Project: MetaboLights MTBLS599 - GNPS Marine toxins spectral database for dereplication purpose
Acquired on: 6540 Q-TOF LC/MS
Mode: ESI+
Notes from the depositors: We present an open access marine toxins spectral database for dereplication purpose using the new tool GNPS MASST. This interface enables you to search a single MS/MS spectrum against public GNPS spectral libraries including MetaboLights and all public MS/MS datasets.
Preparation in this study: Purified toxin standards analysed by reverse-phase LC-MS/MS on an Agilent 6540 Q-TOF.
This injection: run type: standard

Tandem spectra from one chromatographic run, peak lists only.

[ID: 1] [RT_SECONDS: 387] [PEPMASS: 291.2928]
- 89.0512(999)
- 71.0786(366)
- 69.0633(266)
- 67.0473(232)
- 77.0313(209)
- 133.0729(199)
- 62.9227(193)
- 95.0762(193)
- 73.0213(183)
- 81.0615(172)
- 85.0931(171)
- 283.2361(165)
- 70.0585(162)
- 87.0356(162)
- 83.0775(159)
- 91.0454(149)
- 79.0465(144)
- 71.0421(139)
- 109.0908(131)
- 93.0605(107)
- 107.0746(96)
- 60.0390(95)
$$$$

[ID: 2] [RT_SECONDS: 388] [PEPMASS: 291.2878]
- 89.0501(999)
- 71.0778(434)
- 69.0624(341)
- 81.0611(226)
- 67.0470(210)
- 95.0753(191)
- 87.0345(182)
- 73.0202(180)
- 133.0717(178)
- 85.0918(173)
- 77.0299(167)
- 70.0576(155)
- 83.0762(144)
- 62.9219(142)
- 91.0443(140)
- 283.2336(128)
- 93.0601(122)
- 71.0415(121)
- 109.0892(121)
- 79.0457(115)
- 88.0658(83)
- 97.0912(82)
$$$$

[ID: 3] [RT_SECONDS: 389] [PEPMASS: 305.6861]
- 89.0591(999)
- 71.0849(516)
- 69.0694(298)
- 81.0689(272)
- 62.9285(266)
- 95.0847(261)
- 67.0534(247)
- 73.0277(224)
- 85.1003(219)
- 77.0378(192)
- 133.0853(171)
- 87.0428(167)
- 70.0657(153)
- 283.2621(148)
- 91.0537(141)
- 83.0852(140)
- 109.0997(132)
- 71.0483(126)
- 88.0750(108)
- 79.0535(104)
- 121.1002(96)
- 93.0678(85)
$$$$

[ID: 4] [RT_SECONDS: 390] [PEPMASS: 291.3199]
- 89.0590(999)
- 71.0850(425)
- 67.0534(290)
- 69.0693(270)
- 81.0689(255)
- 73.0277(252)
- 133.0859(224)
- 95.0847(211)
- 283.2613(197)
- 77.0381(197)
- 85.1010(189)
- 87.0430(180)
- 62.9287(170)
- 91.0540(164)
- 70.0646(158)
- 79.0533(152)
- 109.1004(151)
- 71.0489(151)
- 83.0847(145)
- 93.0689(102)
- 60.0444(101)
- 107.0836(96)
$$$$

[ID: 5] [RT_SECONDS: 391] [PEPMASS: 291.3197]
- 89.0590(999)
- 71.0851(429)
- 69.0692(321)
- 95.0848(271)
- 62.9286(244)
- 81.0693(230)
- 283.2611(222)
- 133.0851(218)
- 87.0436(209)
- 67.0533(203)
- 73.0277(198)
- 70.0647(194)
- 71.0485(192)
- 85.1006(191)
- 77.0373(182)
- 91.0533(164)
- 83.0849(156)
- 109.1001(150)
- 79.0540(116)
- 93.0681(111)
- 60.0441(109)
- 64.9263(100)
$$$$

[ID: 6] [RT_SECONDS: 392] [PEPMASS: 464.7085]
- 89.0589(999)
- 71.0850(376)
- 67.0538(297)
- 69.0689(267)
- 95.0846(226)
- 81.0689(223)
- 73.0275(211)
- 283.2621(210)
- 77.0376(195)
- 62.9282(190)
- 71.0483(182)
- 109.1005(181)
- 85.1002(177)
- 91.0531(173)
- 133.0857(173)
- 79.0535(164)
- 87.0433(158)
- 83.0847(143)
- 70.0652(141)
- 93.0686(129)
- 311.2924(125)
- 97.0996(122)
$$$$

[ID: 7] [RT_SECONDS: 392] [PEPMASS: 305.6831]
- 89.0589(999)
- 71.0847(340)
- 67.0536(305)
- 81.0693(286)
- 95.0850(271)
- 69.0692(248)
- 283.2611(236)
- 133.0848(220)
- 73.0274(209)
- 70.0645(208)
- 62.9281(171)
- 87.0431(167)
- 83.0848(166)
- 109.1004(166)
- 91.0536(166)
- 71.0486(155)
- 85.1001(136)
- 77.0379(131)
- 93.0688(119)
- 107.0843(117)
- 97.1003(116)
- 60.0439(112)
$$$$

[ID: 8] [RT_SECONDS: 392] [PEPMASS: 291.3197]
- 89.0592(999)
- 71.0849(398)
- 67.0537(303)
- 81.0694(293)
- 283.2612(265)
- 69.0692(262)
- 95.0843(257)
- 73.0275(244)
- 62.9285(218)
- 133.0851(198)
- 85.1004(194)
- 71.0483(194)
- 70.0652(184)
- 77.0381(183)
- 91.0537(182)
- 83.0845(178)
- 87.0434(175)
- 109.1004(141)
- 79.0532(123)
- 93.0686(117)
- 88.0748(116)
- 60.0798(99)
$$$$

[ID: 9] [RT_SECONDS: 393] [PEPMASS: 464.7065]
- 89.0590(999)
- 71.0850(334)
- 69.0691(230)
- 283.2616(229)
- 67.0537(218)
- 95.0848(200)
- 81.0693(199)
- 71.0484(191)
- 77.0376(189)
- 73.0277(186)
- 62.9286(185)
- 133.0857(184)
- 87.0438(176)
- 85.1007(172)
- 91.0534(157)
- 109.1001(140)
- 70.0648(135)
- 79.0536(133)
- 83.0851(123)
- 197.0794(105)
- 311.2924(102)
- 60.0799(92)
$$$$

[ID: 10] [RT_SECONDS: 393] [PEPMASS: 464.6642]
- 89.0502(999)
- 71.0780(352)
- 67.0471(310)
- 69.0625(284)
- 95.0756(275)
- 81.0609(240)
- 283.2344(234)
- 62.9223(234)
- 73.0209(204)
- 87.0346(201)
- 71.0415(192)
- 133.0728(186)
- 77.0303(186)
- 91.0446(180)
- 83.0766(164)
- 109.0894(159)
- 85.0923(158)
- 70.0580(153)
- 60.0745(145)
- 93.0605(127)
- 79.0461(118)
- 311.2633(111)
$$$$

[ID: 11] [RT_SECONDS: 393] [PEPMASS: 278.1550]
- 89.0590(999)
- 71.0849(413)
- 73.0276(263)
- 69.0693(256)
- 81.0691(250)
- 71.0489(238)
- 133.0850(236)
- 67.0532(224)
- 95.0844(212)
- 62.9282(198)
- 77.0378(187)
- 87.0440(180)
- 60.0801(164)
- 91.0538(155)
- 109.1002(151)
- 85.1007(148)
- 79.0539(147)
- 83.0849(145)
- 70.0647(144)
- 97.1000(130)
- 197.0797(113)
- 93.0695(107)
$$$$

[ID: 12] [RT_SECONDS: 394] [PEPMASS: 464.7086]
- 89.0591(999)
- 71.0849(337)
- 60.0801(224)
- 69.0690(223)
- 81.0693(218)
- 133.0857(214)
- 67.0535(208)
- 283.2615(204)
- 71.0484(198)
- 95.0848(194)
- 73.0277(176)
- 109.1003(161)
- 85.1004(159)
- 62.9283(158)
- 91.0540(158)
- 77.0380(153)
- 70.0650(146)
- 87.0434(141)
- 79.0534(126)
- 83.0839(121)
- 107.0842(96)
- 93.0692(95)
$$$$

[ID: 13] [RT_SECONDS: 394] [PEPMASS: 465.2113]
- 89.0592(999)
- 71.0849(327)
- 60.0803(327)
- 95.0846(254)
- 81.0689(249)
- 67.0536(246)
- 283.2617(244)
- 69.0691(217)
- 71.0481(195)
- 73.0276(190)
- 133.0858(180)
- 62.9282(168)
- 91.0533(166)
- 87.0434(157)
- 70.0649(153)
- 77.0380(143)
- 85.1003(132)
- 83.0849(128)
- 109.1003(126)
- 79.0536(118)
- 97.1005(109)
- 197.0799(101)
$$$$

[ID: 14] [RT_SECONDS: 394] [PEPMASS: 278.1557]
- 89.0592(999)
- 71.0849(339)
- 60.0802(301)
- 69.0692(259)
- 133.0851(249)
- 95.0846(236)
- 67.0532(221)
- 81.0693(219)
- 73.0277(210)
- 87.0430(196)
- 62.9284(194)
- 83.0848(175)
- 71.0485(168)
- 85.1005(167)
- 70.0647(144)
- 91.0538(140)
- 197.0800(134)
- 109.0996(132)
- 88.0747(124)
- 77.0382(114)
- 79.0539(110)
- 121.1004(106)
$$$$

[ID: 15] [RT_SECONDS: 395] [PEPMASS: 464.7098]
- 89.0592(999)
- 71.0850(389)
- 60.0802(353)
- 67.0538(284)
- 95.0850(270)
- 283.2621(238)
- 69.0694(230)
- 81.0689(204)
- 133.0856(197)
- 87.0434(193)
- 73.0278(191)
- 62.9284(179)
- 71.0487(164)
- 77.0379(162)
- 85.1000(138)
- 83.0850(137)
- 91.0536(136)
- 70.0646(136)
- 311.2924(126)
- 197.0791(126)
- 93.0693(120)
- 109.1002(117)
$$$$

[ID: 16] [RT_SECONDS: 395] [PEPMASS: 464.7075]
- 89.0591(999)
- 71.0849(344)
- 60.0802(306)
- 69.0690(244)
- 81.0691(243)
- 95.0848(234)
- 67.0535(225)
- 283.2619(221)
- 133.0851(215)
- 73.0278(211)
- 87.0436(182)
- 62.9285(168)
- 70.0646(164)
- 79.0539(160)
- 77.0380(152)
- 71.0486(148)
- 83.0845(144)
- 197.0795(130)
- 85.1001(127)
- 91.0536(121)
- 109.1003(117)
- 97.1001(109)
$$$$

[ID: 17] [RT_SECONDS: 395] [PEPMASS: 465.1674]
- 89.0506(999)
- 71.0781(325)
- 69.0627(257)
- 67.0473(256)
- 60.0746(247)
- 133.0724(231)
- 95.0754(222)
- 73.0209(191)
- 283.2339(187)
- 71.0415(178)
- 87.0348(177)
- 81.0614(175)
- 79.0458(164)
- 77.0307(152)
- 62.9224(147)
- 83.0764(147)
- 85.0921(136)
- 91.0446(132)
- 70.0578(125)
- 109.0894(119)
- 197.0606(109)
- 311.2628(100)
$$$$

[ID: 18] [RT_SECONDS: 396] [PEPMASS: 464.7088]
- 89.0593(999)
- 71.0850(305)
- 69.0692(235)
- 67.0535(234)
- 133.0850(230)
- 60.0801(210)
- 95.0845(207)
- 283.2618(204)
- 81.0693(183)
- 71.0486(166)
- 62.9283(162)
- 73.0276(157)
- 77.0381(149)
- 109.1004(140)
- 91.0535(136)
- 197.0798(132)
- 85.1003(130)
- 70.0643(127)
- 79.0535(110)
- 87.0434(109)
- 107.0847(104)
- 83.0847(104)
$$$$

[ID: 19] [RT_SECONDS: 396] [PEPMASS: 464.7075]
- 89.0591(999)
- 71.0848(308)
- 67.0536(229)
- 133.0853(228)
- 81.0691(226)
- 69.0691(211)
- 60.0802(202)
- 283.2618(187)
- 95.0847(183)
- 73.0279(180)
- 71.0491(178)
- 87.0432(169)
- 197.0789(164)
- 83.0849(159)
- 62.9280(149)
- 91.0538(148)
- 85.1008(139)
- 70.0654(136)
- 109.0996(134)
- 77.0382(123)
- 93.0685(121)
- 311.2932(121)
$$$$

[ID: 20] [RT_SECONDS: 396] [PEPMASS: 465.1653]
- 89.0506(999)
- 71.0780(367)
- 69.0625(266)
- 133.0724(253)
- 81.0612(234)
- 67.0469(221)
- 283.2343(213)
- 71.0418(209)
- 95.0752(200)
- 73.0206(186)
- 62.9222(155)
- 60.0741(144)
- 87.0348(142)
- 197.0605(141)
- 85.0919(136)
- 83.0767(135)
- 70.0579(121)
- 109.0892(114)
- 311.2628(114)
- 91.0447(110)
- 79.0453(105)
- 77.0302(103)
$$$$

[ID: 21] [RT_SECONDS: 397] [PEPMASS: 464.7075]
- 89.0592(999)
- 71.0850(321)
- 69.0692(232)
- 133.0854(203)
- 81.0693(187)
- 95.0845(184)
- 67.0535(181)
- 71.0486(152)
- 283.2615(145)
- 73.0279(145)
- 85.1005(143)
- 87.0433(138)
- 62.9286(137)
- 83.0846(118)
- 109.1004(117)
- 91.0534(101)
- 197.0795(99)
- 311.2932(97)
- 60.0803(97)
- 77.0382(95)
- 73.0644(92)
- 70.0646(90)
$$$$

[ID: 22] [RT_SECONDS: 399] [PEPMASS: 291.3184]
- 89.0592(999)
- 71.0850(273)
- 133.0846(191)
- 95.0845(160)
- 69.0689(148)
- 283.2616(148)
- 67.0535(144)
- 85.1008(138)
- 73.0279(125)
- 87.0435(120)
- 81.0691(120)
- 79.0539(100)
- 83.0848(99)
- 77.0380(94)
- 71.0488(91)
- 109.0997(90)
- 70.0652(89)
- 91.0533(87)
- 62.9281(86)
- 197.0802(71)
- 60.0802(71)
- 93.0692(70)
$$$$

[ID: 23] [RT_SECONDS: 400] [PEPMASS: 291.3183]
- 89.0591(999)
- 71.0851(214)
- 133.0848(178)
- 95.0847(169)
- 81.0691(145)
- 73.0278(129)
- 283.2617(129)
- 69.0691(128)
- 87.0432(123)
- 67.0535(120)
- 62.9285(105)
- 71.0484(103)
- 109.1004(92)
- 85.1003(91)
- 70.0648(81)
- 83.0849(80)
- 79.0534(75)
- 197.0787(73)
- 97.1004(69)
- 91.0535(68)
- 77.0378(64)
- 93.0691(57)
$$$$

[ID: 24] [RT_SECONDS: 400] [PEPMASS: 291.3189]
- 89.0591(999)
- 71.0849(228)
- 133.0846(207)
- 67.0535(155)
- 73.0280(147)
- 283.2617(146)
- 95.0847(136)
- 69.0693(135)
- 81.0694(126)
- 87.0431(109)
- 85.1002(95)
- 62.9284(87)
- 71.0486(86)
- 77.0379(83)
- 83.0851(82)
- 109.1004(80)
- 79.0536(74)
- 91.0532(70)
- 93.0684(68)
- 70.0647(65)
- 60.0804(60)
- 197.0801(58)
$$$$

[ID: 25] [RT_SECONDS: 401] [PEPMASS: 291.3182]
- 89.0592(999)
- 71.0849(192)
- 133.0857(152)
- 283.2623(149)
- 69.0694(142)
- 67.0536(140)
- 81.0692(134)
- 73.0279(118)
- 95.0845(110)
- 83.0847(108)
- 85.1005(96)
- 87.0437(93)
- 77.0375(90)
- 62.9283(83)
- 70.0649(81)
- 109.0996(73)
- 79.0533(72)
- 71.0486(66)
- 93.0689(61)
- 91.0537(60)
- 97.0996(59)
- 60.0446(53)
$$$$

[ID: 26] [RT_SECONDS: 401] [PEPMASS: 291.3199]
- 89.0591(999)
- 71.0851(227)
- 133.0848(174)
- 81.0691(152)
- 69.0693(141)
- 67.0536(140)
- 283.2617(138)
- 95.0848(126)
- 87.0433(116)
- 73.0274(104)
- 83.0847(100)
- 77.0381(96)
- 109.1004(95)
- 85.1003(94)
- 62.9282(82)
- 71.0490(77)
- 70.0650(72)
- 91.0533(70)
- 79.0534(69)
- 93.0694(59)
- 60.0806(57)
- 60.0445(48)
$$$$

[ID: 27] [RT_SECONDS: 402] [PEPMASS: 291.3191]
- 89.0590(999)
- 133.0849(194)
- 71.0848(191)
- 283.2616(150)
- 67.0534(148)
- 69.0694(125)
- 73.0279(117)
- 95.0849(112)
- 81.0690(105)
- 85.1005(99)
- 87.0431(98)
- 70.0647(93)
- 83.0846(89)
- 109.1001(86)
- 62.9285(86)
- 91.0533(82)
- 77.0378(82)
- 93.0696(73)
- 79.0535(68)
- 71.0487(68)
- 60.0802(59)
- 121.0998(57)
$$$$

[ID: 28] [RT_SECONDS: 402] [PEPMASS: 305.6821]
- 89.0593(999)
- 71.0852(189)
- 133.0854(148)
- 69.0692(145)
- 95.0848(128)
- 81.0692(127)
- 283.2626(120)
- 67.0535(119)
- 87.0434(116)
- 71.0480(90)
- 62.9285(89)
- 73.0277(88)
- 77.0379(85)
- 85.1001(82)
- 83.0844(78)
- 91.0540(75)
- 70.0651(72)
- 109.1002(71)
- 60.0436(62)
- 93.0689(62)
- 79.0532(53)
- 107.0838(52)
$$$$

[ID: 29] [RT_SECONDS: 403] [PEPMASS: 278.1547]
- 89.0591(999)
- 71.0849(264)
- 69.0692(190)
- 133.0858(158)
- 81.0692(155)
- 67.0535(153)
- 95.0851(149)
- 83.0844(123)
- 87.0432(116)
- 85.1003(108)
- 71.0483(99)
- 62.9284(95)
- 70.0645(92)
- 73.0277(86)
- 77.0378(83)
- 109.1000(78)
- 91.0537(75)
- 60.0801(68)
- 79.0534(65)
- 93.0695(62)
- 60.0444(61)
- 107.0844(59)
$$$$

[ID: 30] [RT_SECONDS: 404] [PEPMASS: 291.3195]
- 89.0592(999)
- 71.0850(232)
- 67.0538(173)
- 69.0693(165)
- 283.2621(159)
- 81.0693(151)
- 133.0857(140)
- 83.0850(133)
- 85.1007(132)
- 95.0847(131)
- 62.9283(121)
- 87.0438(121)
- 71.0487(104)
- 70.0643(88)
- 77.0379(83)
- 73.0279(81)
- 79.0536(78)
- 109.1001(76)
- 107.0844(74)
- 97.0998(73)
- 93.0690(73)
- 91.0529(70)
$$$$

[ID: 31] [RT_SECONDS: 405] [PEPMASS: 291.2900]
- 89.0501(999)
- 71.0777(286)
- 67.0468(206)
- 69.0621(203)
- 95.0754(202)
- 283.2338(197)
- 81.0610(168)
- 133.0725(164)
- 87.0343(138)
- 62.9223(118)
- 83.0766(115)
- 109.0893(113)
- 71.0413(113)
- 85.0919(107)
- 73.0206(106)
- 70.0576(104)
- 91.0441(102)
- 60.0381(96)
- 79.0456(93)
- 77.0300(89)
- 107.0742(88)
- 93.0592(78)
$$$$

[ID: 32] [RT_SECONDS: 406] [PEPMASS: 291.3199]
- 89.0591(999)
- 71.0849(249)
- 81.0691(175)
- 67.0536(166)
- 95.0848(164)
- 69.0693(153)
- 133.0860(147)
- 283.2617(145)
- 62.9287(127)
- 85.1002(125)
- 83.0849(121)
- 77.0381(117)
- 109.0999(116)
- 87.0432(116)
- 71.0483(113)
- 70.0648(101)
- 91.0538(97)
- 79.0534(84)
- 60.0445(84)
- 73.0276(82)
- 60.0802(77)
- 88.0751(62)
$$$$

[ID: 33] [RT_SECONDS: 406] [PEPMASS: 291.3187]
- 89.0592(999)
- 71.0850(302)
- 81.0687(217)
- 67.0539(217)
- 95.0847(206)
- 69.0691(203)
- 283.2621(198)
- 133.0850(158)
- 87.0431(152)
- 83.0852(151)
- 85.1003(135)
- 71.0486(127)
- 109.1002(120)
- 62.9282(115)
- 70.0651(110)
- 73.0276(104)
- 77.0379(103)
- 91.0531(99)
- 60.0441(89)
- 107.0847(87)
- 93.0684(84)
- 79.0535(82)
$$$$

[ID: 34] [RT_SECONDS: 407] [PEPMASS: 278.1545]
- 89.0591(999)
- 71.0849(243)
- 69.0691(184)
- 95.0849(179)
- 67.0534(177)
- 81.0690(157)
- 133.0861(153)
- 83.0850(140)
- 87.0437(128)
- 62.9283(123)
- 77.0380(117)
- 71.0485(116)
- 70.0648(116)
- 85.1004(114)
- 109.1006(110)
- 73.0275(104)
- 97.1008(98)
- 91.0536(94)
- 60.0441(93)
- 79.0536(91)
- 93.0693(89)
- 60.0810(78)
$$$$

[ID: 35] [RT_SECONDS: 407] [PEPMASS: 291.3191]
- 89.0592(999)
- 71.0849(353)
- 283.2625(233)
- 69.0694(208)
- 67.0536(206)
- 62.9288(188)
- 81.0693(185)
- 87.0434(178)
- 95.0843(173)
- 133.0853(163)
- 85.1003(157)
- 109.0997(138)
- 77.0381(135)
- 91.0538(121)
- 71.0486(121)
- 73.0278(114)
- 79.0537(106)
- 83.0848(104)
- 93.0690(98)
- 70.0644(98)
- 97.1000(94)
- 60.0437(90)
$$$$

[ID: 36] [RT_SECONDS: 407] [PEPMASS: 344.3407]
- 89.0591(999)
- 71.0852(294)
- 283.2615(257)
- 67.0534(232)
- 69.0693(231)
- 95.0850(178)
- 81.0692(174)
- 133.0851(169)
- 62.9283(153)
- 77.0381(151)
- 87.0435(148)
- 83.0846(146)
- 91.0534(140)
- 70.0649(140)
- 71.0485(130)
- 85.1004(127)
- 93.0694(121)
- 311.2924(107)
- 73.0277(107)
- 79.0531(104)
- 109.1005(97)
- 60.0801(90)
$$$$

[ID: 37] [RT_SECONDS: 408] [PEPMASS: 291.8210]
- 89.0590(999)
- 71.0850(346)
- 283.2617(267)
- 69.0696(239)
- 81.0694(209)
- 95.0851(194)
- 62.9286(192)
- 87.0433(185)
- 67.0536(183)
- 133.0857(171)
- 70.0651(147)
- 83.0849(146)
- 85.1003(138)
- 109.1002(136)
- 77.0379(131)
- 91.0535(123)
- 73.0274(115)
- 71.0483(103)
- 97.1003(102)
- 79.0533(99)
- 93.0686(90)
- 64.9264(85)
$$$$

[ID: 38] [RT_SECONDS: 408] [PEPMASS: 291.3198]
- 89.0590(999)
- 71.0852(318)
- 283.2619(256)
- 69.0694(236)
- 81.0692(206)
- 67.0536(180)
- 95.0846(174)
- 83.0846(155)
- 133.0857(152)
- 73.0277(152)
- 85.1005(151)
- 62.9283(150)
- 87.0432(146)
- 70.0647(140)
- 109.0995(127)
- 77.0383(125)
- 79.0532(110)
- 91.0532(107)
- 93.0690(105)
- 71.0489(101)
- 97.1000(96)
- 107.0845(90)
$$$$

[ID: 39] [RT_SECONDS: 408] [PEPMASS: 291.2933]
- 89.0512(999)
- 71.0786(320)
- 81.0621(249)
- 283.2365(244)
- 95.0761(231)
- 69.0635(223)
- 133.0730(199)
- 62.9231(179)
- 85.0929(176)
- 67.0478(175)
- 109.0903(161)
- 83.0773(146)
- 87.0358(145)
- 77.0313(142)
- 70.0583(135)
- 71.0424(127)
- 73.0214(126)
- 97.0912(120)
- 91.0452(114)
- 79.0462(100)
- 60.0390(94)
- 93.0599(78)
$$$$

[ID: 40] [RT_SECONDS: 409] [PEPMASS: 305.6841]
- 89.0593(999)
- 71.0852(349)
- 283.2626(269)
- 69.0691(256)
- 81.0690(231)
- 67.0537(224)
- 95.0846(216)
- 87.0433(197)
- 62.9281(182)
- 85.1006(174)
- 83.0850(168)
- 109.1001(151)
- 91.0540(140)
- 133.0859(139)
- 77.0382(138)
- 73.0275(135)
- 70.0650(132)
- 71.0482(111)
- 79.0533(96)
- 60.0437(93)
- 123.0795(93)
- 93.0688(92)
$$$$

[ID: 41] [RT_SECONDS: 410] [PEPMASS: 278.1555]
- 89.0590(999)
- 71.0849(386)
- 67.0537(255)
- 69.0693(228)
- 81.0692(223)
- 95.0844(216)
- 109.1001(192)
- 62.9284(181)
- 133.0855(171)
- 83.0850(169)
- 87.0437(160)
- 91.0532(159)
- 70.0647(159)
- 79.0536(144)
- 85.1004(143)
- 77.0380(142)
- 71.0486(139)
- 73.0279(139)
- 93.0691(134)
- 88.0753(120)
- 60.0804(100)
- 64.9264(97)
$$$$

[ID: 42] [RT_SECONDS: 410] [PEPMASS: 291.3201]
- 89.0591(999)
- 71.0849(383)
- 67.0535(279)
- 69.0694(262)
- 283.2617(259)
- 81.0693(249)
- 95.0846(234)
- 83.0848(196)
- 62.9283(185)
- 109.1001(169)
- 87.0433(168)
- 133.0852(157)
- 70.0645(151)
- 85.1003(134)
- 91.0534(131)
- 77.0378(130)
- 97.1007(116)
- 79.0535(115)
- 73.0278(113)
- 71.0485(108)
- 60.0807(107)
- 123.0791(106)
$$$$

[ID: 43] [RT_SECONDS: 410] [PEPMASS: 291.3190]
- 89.0593(999)
- 71.0848(403)
- 283.2616(337)
- 67.0536(293)
- 95.0844(281)
- 69.0693(251)
- 81.0689(232)
- 62.9283(209)
- 77.0379(198)
- 83.0847(178)
- 85.1000(169)
- 87.0431(165)
- 133.0860(158)
- 91.0538(155)
- 73.0277(155)
- 109.1002(148)
- 79.0536(146)
- 70.0648(144)
- 71.0488(143)
- 60.0437(128)
- 60.0805(119)
- 97.1000(112)
$$$$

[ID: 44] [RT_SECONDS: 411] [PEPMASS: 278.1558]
- 89.0590(999)
- 71.0851(329)
- 67.0534(273)
- 69.0693(272)
- 62.9283(240)
- 95.0846(190)
- 81.0692(190)
- 83.0849(182)
- 85.1006(170)
- 87.0429(160)
- 109.0997(159)
- 70.0653(150)
- 93.0687(131)
- 77.0380(129)
- 79.0536(126)
- 133.0864(126)
- 60.0440(126)
- 91.0532(118)
- 60.0799(102)
- 73.0278(102)
- 107.0846(102)
- 64.9266(92)
$$$$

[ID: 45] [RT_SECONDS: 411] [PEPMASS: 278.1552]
- 89.0589(999)
- 71.0849(466)
- 69.0695(263)
- 67.0534(258)
- 95.0847(255)
- 81.0694(243)
- 62.9285(218)
- 83.0848(217)
- 91.0534(188)
- 87.0432(181)
- 109.1002(175)
- 77.0377(167)
- 70.0649(165)
- 85.1011(162)
- 133.0854(150)
- 73.0280(131)
- 71.0492(131)
- 79.0531(130)
- 93.0692(125)
- 97.0999(123)
- 123.0801(106)
- 107.0851(105)
$$$$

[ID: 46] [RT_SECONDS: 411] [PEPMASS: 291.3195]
- 89.0590(999)
- 71.0846(341)
- 283.2615(297)
- 67.0536(280)
- 81.0694(274)
- 95.0848(238)
- 69.0696(226)
- 87.0431(187)
- 62.9284(184)
- 109.1000(166)
- 83.0850(163)
- 73.0280(156)
- 77.0379(154)
- 79.0536(150)
- 70.0646(147)
- 91.0534(143)
- 85.1003(136)
- 133.0847(131)
- 71.0487(127)
- 60.0442(121)
- 93.0691(95)
- 97.1004(92)
$$$$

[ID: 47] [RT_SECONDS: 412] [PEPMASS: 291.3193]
- 89.0591(999)
- 71.0848(471)
- 69.0693(340)
- 283.2623(302)
- 95.0844(278)
- 81.0687(268)
- 67.0535(254)
- 83.0852(210)
- 85.1008(208)
- 62.9282(206)
- 87.0430(192)
- 133.0860(186)
- 77.0378(176)
- 109.0999(174)
- 71.0487(174)
- 73.0280(171)
- 70.0647(168)
- 91.0538(165)
- 97.1003(118)
- 93.0692(116)
- 60.0805(115)
- 60.0448(113)
$$$$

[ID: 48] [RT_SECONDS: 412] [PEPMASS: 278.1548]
- 89.0591(999)
- 71.0848(481)
- 69.0693(353)
- 67.0536(346)
- 81.0694(308)
- 95.0848(289)
- 62.9285(284)
- 87.0428(251)
- 91.0538(222)
- 85.1006(210)
- 133.0858(205)
- 77.0378(199)
- 109.0997(185)
- 83.0846(181)
- 79.0539(179)
- 70.0650(178)
- 73.0275(159)
- 93.0689(135)
- 97.0998(132)
- 71.0483(129)
- 73.0640(129)
- 60.0807(118)
$$$$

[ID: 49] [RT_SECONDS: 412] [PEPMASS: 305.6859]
- 89.0591(999)
- 71.0850(429)
- 81.0693(330)
- 67.0534(325)
- 95.0845(319)
- 283.2625(303)
- 69.0693(284)
- 77.0380(242)
- 62.9286(227)
- 73.0283(206)
- 87.0429(204)
- 133.0865(194)
- 83.0846(175)
- 91.0538(175)
- 85.1006(170)
- 71.0488(167)
- 97.1006(156)
- 70.0652(153)
- 93.0688(139)
- 109.1001(137)
- 88.0747(115)
- 60.0440(114)
$$$$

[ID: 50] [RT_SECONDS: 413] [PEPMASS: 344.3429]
- 89.0592(999)
- 71.0851(384)
- 67.0535(337)
- 283.2619(321)
- 95.0849(274)
- 81.0693(269)
- 69.0690(268)
- 87.0431(233)
- 62.9283(220)
- 85.1005(220)
- 73.0279(205)
- 109.1009(200)
- 77.0380(190)
- 91.0534(182)
- 133.0860(175)
- 70.0653(168)
- 71.0483(166)
- 311.2931(165)
- 83.0845(163)
- 97.1009(129)
- 60.0803(126)
- 79.0536(118)
$$$$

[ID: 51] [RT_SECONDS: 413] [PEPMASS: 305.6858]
- 89.0592(999)
- 71.0851(426)
- 283.2617(268)
- 69.0695(267)
- 81.0691(259)
- 67.0538(229)
- 95.0847(213)
- 87.0432(205)
- 83.0852(201)
- 85.1006(181)
- 62.9287(176)
- 91.0531(167)
- 109.1000(151)
- 70.0656(139)
- 77.0375(132)
- 133.0858(131)
- 73.0279(124)
- 71.0485(118)
- 93.0687(111)
- 97.0999(107)
- 79.0535(105)
- 60.0805(105)
$$$$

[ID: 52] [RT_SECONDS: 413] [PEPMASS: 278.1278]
- 89.0504(999)
- 71.0781(397)
- 69.0626(296)
- 81.0612(285)
- 95.0756(276)
- 67.0474(266)
- 85.0925(214)
- 62.9224(205)
- 83.0769(182)
- 70.0585(180)
- 79.0462(164)
- 77.0309(163)
- 133.0716(162)
- 91.0447(158)
- 87.0350(140)
- 93.0595(128)
- 71.0419(127)
- 97.0906(125)
- 60.0385(112)
- 107.0737(112)
- 109.0899(110)
- 73.0205(109)
$$$$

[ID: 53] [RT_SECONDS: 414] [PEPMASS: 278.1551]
- 89.0591(999)
- 71.0852(508)
- 69.0691(385)
- 67.0534(329)
- 95.0849(308)
- 81.0691(300)
- 62.9282(295)
- 83.0848(248)
- 87.0436(231)
- 85.1006(215)
- 73.0282(214)
- 133.0853(210)
- 91.0537(208)
- 109.1006(201)
- 77.0378(195)
- 70.0649(192)
- 93.0693(176)
- 71.0486(172)
- 60.0804(170)
- 79.0534(160)
- 97.1003(140)
- 107.0844(140)
$$$$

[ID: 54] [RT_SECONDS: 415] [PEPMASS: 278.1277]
- 89.0502(999)
- 71.0780(479)
- 69.0624(335)
- 81.0613(330)
- 67.0471(286)
- 62.9222(253)
- 95.0753(252)
- 85.0924(223)
- 83.0762(193)
- 87.0352(191)
- 77.0305(186)
- 133.0716(183)
- 91.0450(183)
- 73.0204(171)
- 109.0891(169)
- 93.0598(154)
- 71.0416(146)
- 97.0904(146)
- 79.0462(143)
- 70.0585(140)
- 64.9202(119)
- 60.0747(102)
$$$$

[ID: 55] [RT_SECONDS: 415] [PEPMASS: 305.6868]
- 89.0593(999)
- 71.0850(483)
- 283.2616(331)
- 95.0846(283)
- 69.0696(275)
- 67.0535(272)
- 81.0693(266)
- 83.0850(226)
- 85.1004(222)
- 109.1000(205)
- 62.9284(203)
- 133.0860(196)
- 77.0380(186)
- 93.0692(172)
- 79.0533(172)
- 91.0535(164)
- 70.0656(159)
- 71.0483(147)
- 87.0437(139)
- 73.0283(132)
- 60.0444(124)
- 97.1002(123)
$$$$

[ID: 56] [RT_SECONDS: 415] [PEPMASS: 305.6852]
- 89.0593(999)
- 71.0849(471)
- 67.0537(326)
- 283.2625(318)
- 69.0692(284)
- 81.0696(272)
- 95.0847(264)
- 62.9283(246)
- 73.0279(201)
- 77.0377(197)
- 83.0847(196)
- 70.0645(188)
- 91.0535(187)
- 85.1006(181)
- 109.1006(179)
- 133.0846(173)
- 93.0696(162)
- 71.0485(155)
- 97.1001(153)
- 87.0433(153)
- 60.0804(135)
- 60.0441(132)
$$$$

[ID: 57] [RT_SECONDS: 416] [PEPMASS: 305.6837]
- 89.0593(999)
- 71.0851(390)
- 283.2623(367)
- 69.0693(315)
- 67.0538(288)
- 81.0692(280)
- 95.0847(256)
- 62.9283(246)
- 133.0860(209)
- 70.0646(207)
- 87.0435(205)
- 77.0381(200)
- 71.0487(200)
- 83.0852(184)
- 109.1002(178)
- 60.0439(176)
- 73.0275(175)
- 91.0536(164)
- 93.0695(150)
- 85.1009(149)
- 79.0539(139)
- 97.1007(121)
$$$$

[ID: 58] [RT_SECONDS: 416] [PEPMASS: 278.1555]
- 89.0592(999)
- 71.0850(460)
- 95.0848(288)
- 69.0694(285)
- 67.0540(273)
- 81.0696(259)
- 62.9287(247)
- 83.0851(210)
- 60.0442(208)
- 70.0647(181)
- 71.0485(180)
- 91.0536(173)
- 93.0693(168)
- 85.1007(162)
- 87.0435(160)
- 77.0380(159)
- 133.0859(143)
- 73.0276(141)
- 97.1005(137)
- 109.1001(126)
- 101.0590(125)
- 73.0455(122)
$$$$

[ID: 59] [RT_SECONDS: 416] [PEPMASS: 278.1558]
- 89.0593(999)
- 71.0848(401)
- 60.0438(358)
- 67.0539(347)
- 62.9286(301)
- 81.0692(301)
- 95.0851(281)
- 69.0691(263)
- 77.0378(252)
- 83.0847(246)
- 73.0463(239)
- 91.0536(237)
- 79.0539(219)
- 87.0440(210)
- 85.1004(198)
- 73.0275(194)
- 70.0652(185)
- 109.1004(181)
- 71.0486(172)
- 133.0859(166)
- 60.0800(160)
- 97.1001(146)
$$$$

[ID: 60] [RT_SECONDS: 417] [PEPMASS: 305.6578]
- 89.0513(999)
- 60.0389(754)
- 71.0787(515)
- 73.0401(478)
- 69.0633(407)
- 283.2375(358)
- 95.0765(354)
- 81.0619(326)
- 67.0480(322)
- 62.9232(290)
- 77.0311(253)
- 87.0355(236)
- 85.0932(219)
- 83.0773(218)
- 71.0424(217)
- 133.0744(204)
- 91.0457(201)
- 70.0587(198)
- 79.0467(177)
- 73.0214(175)
- 109.0909(175)
- 107.0755(158)
$$$$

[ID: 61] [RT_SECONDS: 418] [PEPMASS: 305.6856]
- 89.0591(999)
- 60.0439(722)
- 71.0851(494)
- 73.0460(362)
- 69.0695(352)
- 95.0850(338)
- 283.2615(334)
- 67.0538(326)
- 81.0692(308)
- 62.9286(270)
- 83.0851(230)
- 109.1000(224)
- 133.0860(219)
- 85.1007(206)
- 71.0484(204)
- 91.0532(201)
- 73.0281(187)
- 87.0438(167)
- 70.0649(161)
- 93.0687(161)
- 77.0383(152)
- 107.0848(151)
$$$$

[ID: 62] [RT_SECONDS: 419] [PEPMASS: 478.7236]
- 89.0594(999)
- 60.0437(585)
- 71.0851(420)
- 283.2618(367)
- 67.0534(351)
- 81.0691(346)
- 95.0849(320)
- 62.9282(301)
- 69.0695(291)
- 73.0458(264)
- 109.1001(224)
- 83.0848(218)
- 85.1011(212)
- 70.0650(210)
- 77.0378(204)
- 73.0276(201)
- 87.0432(196)
- 133.0859(182)
- 311.2929(167)
- 71.0486(161)
- 93.0691(161)
- 91.0534(154)
$$$$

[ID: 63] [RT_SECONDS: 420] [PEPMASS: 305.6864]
- 89.0593(999)
- 71.0852(548)
- 69.0696(410)
- 60.0442(375)
- 67.0538(348)
- 62.9283(327)
- 283.2623(324)
- 95.0848(299)
- 81.0690(292)
- 73.0280(241)
- 133.0860(221)
- 83.0849(213)
- 109.1000(205)
- 71.0484(203)
- 77.0378(180)
- 85.1008(179)
- 87.0433(175)
- 93.0694(172)
- 91.0536(158)
- 197.0799(152)
- 70.0655(148)
- 79.0537(141)
$$$$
